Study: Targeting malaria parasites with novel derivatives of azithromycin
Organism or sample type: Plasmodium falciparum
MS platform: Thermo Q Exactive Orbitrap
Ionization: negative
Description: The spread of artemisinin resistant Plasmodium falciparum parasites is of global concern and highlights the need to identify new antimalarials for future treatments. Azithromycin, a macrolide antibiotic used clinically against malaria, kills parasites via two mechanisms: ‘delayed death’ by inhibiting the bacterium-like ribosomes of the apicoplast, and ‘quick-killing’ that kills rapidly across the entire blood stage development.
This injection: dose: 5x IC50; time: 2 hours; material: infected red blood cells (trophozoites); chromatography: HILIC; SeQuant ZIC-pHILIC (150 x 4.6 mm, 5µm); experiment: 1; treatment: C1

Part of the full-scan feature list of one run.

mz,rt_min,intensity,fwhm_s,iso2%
641.276,28.34,7.8e4,25,-
170.028,28.34,7.2e4,13,-
118.041,28.34,6.8e4,31,-
781.584,28.34,6.2e4,7,-
806.445,28.34,4.3e4,7,-
889.423,28.34,3.9e4,4,-
799.613,28.36,4.5e4,15,-
620.296,28.36,4.2e4,11,-
951.428,28.37,5.5e4,8,-
101.061,28.37,4.7e4,13,-
242.094,28.37,4.2e4,17,-
601.257,28.39,6.2e4,16,-
570.267,28.39,4.4e4,18,-
266.090,28.39,4.0e4,11,-
534.256,28.39,3.7e4,5,-
230.113,28.39,3.6e4,15,-
663.258,28.41,6.6e4,30,-
623.239,28.41,3.5e4,23,-
256.120,28.42,4.5e4,15,-
224.916,28.45,1.1e5,49,-
120.046,28.45,7.9e4,20,-
207.125,28.45,6.2e4,14,-
306.077,28.45,4.2e4,14,-
229.109,28.47,2.7e5,23,-
250.037,28.47,1.5e5,87,-
158.944,28.47,8.4e4,48,-
276.111,28.47,6.3e4,14,-
163.051,28.49,1.4e5,22,-
316.045,28.49,5.3e4,48,-
272.018,28.49,5.1e4,60,-
356.001,28.49,4.8e4,83,-
180.926,28.50,4.3e4,97,-
264.909,28.52,7.8e4,46,-
484.010,28.52,4.2e4,73,-
233.104,28.52,3.6e4,7,-
165.031,28.54,1.9e5,16,-
290.030,28.54,1.2e5,106,-
312.011,28.55,1.7e5,117,-
154.037,28.55,8.6e4,77,-
94.981,28.57,1.2e5,66,-
91.022,28.59,5.0e4,19,-
246.898,28.60,4.3e4,24,-
436.845,28.64,7.2e4,67,-
349.026,28.65,8.3e4,30,-
216.994,28.65,8.2e4,18,-
330.880,28.65,5.2e4,38,-
206.047,28.67,1.5e5,101,-
218.991,28.68,5.1e4,20,-
370.873,28.70,7.2e4,59,-
103.015,28.70,5.0e4,66,-
225.191,28.70,3.9e4,14,-
96.988,28.72,4.3e4,23,-
222.087,28.72,4.0e4,14,-
150.042,28.83,5.1e4,73,-
505.992,28.88,5.7e4,120,-
213.067,28.88,4.5e4,11,-
158.061,28.90,1.2e5,41,-
483.947,28.95,6.9e4,140,-
96.988,28.95,4.3e4,12,-
91.022,28.97,4.6e4,60,-
150.002,29.00,7.6e4,16,-
96.988,29.03,4.0e4,11,-
589.912,29.05,5.6e4,154,-
589.974,29.05,4.5e4,123,-
137.036,29.06,1.0e5,19,-
159.066,29.06,3.7e4,20,-
182.021,29.10,1.5e5,18,-
377.983,29.13,1.4e5,132,-
204.913,29.15,7.5e4,137,-
207.945,29.15,6.1e4,104,-
417.975,29.18,8.6e4,127,-
611.956,29.21,6.5e4,145,-
96.988,29.25,5.3e4,14,-
379.881,29.28,4.9e4,55,-
145.984,29.33,4.2e4,6,-
310.878,29.36,6.2e4,135,-
196.019,29.38,9.5e4,29,-
185.963,29.40,3.5e4,38,-
527.973,29.43,4.3e4,45,-
523.940,29.46,3.5e4,23,-
244.906,29.48,5.9e4,177,-
313.910,29.50,4.8e4,87,-
149.018,29.51,6.9e4,17,-
273.917,29.56,4.5e4,42,-
453.850,29.60,3.7e4,5,-
350.870,29.61,5.3e4,162,-
96.988,29.61,4.5e4,14,-
101.981,29.61,4.5e4,114,-
805.444,29.65,4.0e4,4,-
419.874,29.65,3.4e4,33,-
171.066,29.71,3.5e4,39,-
695.939,29.74,3.5e4,23,-
96.988,29.83,4.4e4,9,-
375.869,29.98,3.5e4,4,-
96.988,30.03,4.6e4,13,-
522.806,30.16,4.0e4,90,-
473.860,30.19,5.8e4,11,-
145.971,30.41,4.3e4,69,-
375.869,30.41,3.7e4,13,-
645.147,30.65,3.6e4,17,-
628.770,30.69,3.6e4,20,-
96.988,30.72,5.2e4,41,-
375.869,30.77,3.9e4,43,-
656.639,30.79,3.8e4,4,-
504.861,30.79,3.5e4,5,-
94.981,30.82,7.0e4,90,-
451.305,30.85,5.4e4,7,-
495.841,30.85,3.8e4,8,-
526.837,30.89,7.2e4,52,-
560.316,30.89,4.7e4,9,-
557.841,30.92,4.2e4,15,-
91.022,30.92,3.5e4,11,-
864.723,30.94,4.9e4,24,-
325.904,30.94,4.6e4,8,-
238.109,30.95,3.8e4,14,-
641.824,31.07,3.6e4,7,-
157.051,31.13,3.7e4,18,-
143.071,31.28,4.7e4,25,-
526.837,31.31,9.8e4,27,-
683.440,31.40,4.0e4,24,-
732.092,31.45,4.0e4,10,-
91.022,31.45,3.6e4,5,-
714.816,31.45,3.4e4,8,-
548.827,31.46,3.7e4,5,-
101.989,31.50,3.9e4,15,-
207.150,31.50,3.8e4,4,-
666.782,31.56,3.5e4,7,-
375.869,31.61,3.5e4,6,-
716.789,31.63,5.1e4,10,-
522.807,31.66,3.6e4,4,-
630.833,31.71,5.5e4,25,-
719.764,31.71,4.2e4,12,-
772.242,31.76,3.7e4,5,-
747.791,31.77,4.7e4,5,-
754.082,31.82,3.5e4,8,-
560.316,31.84,4.1e4,28,-
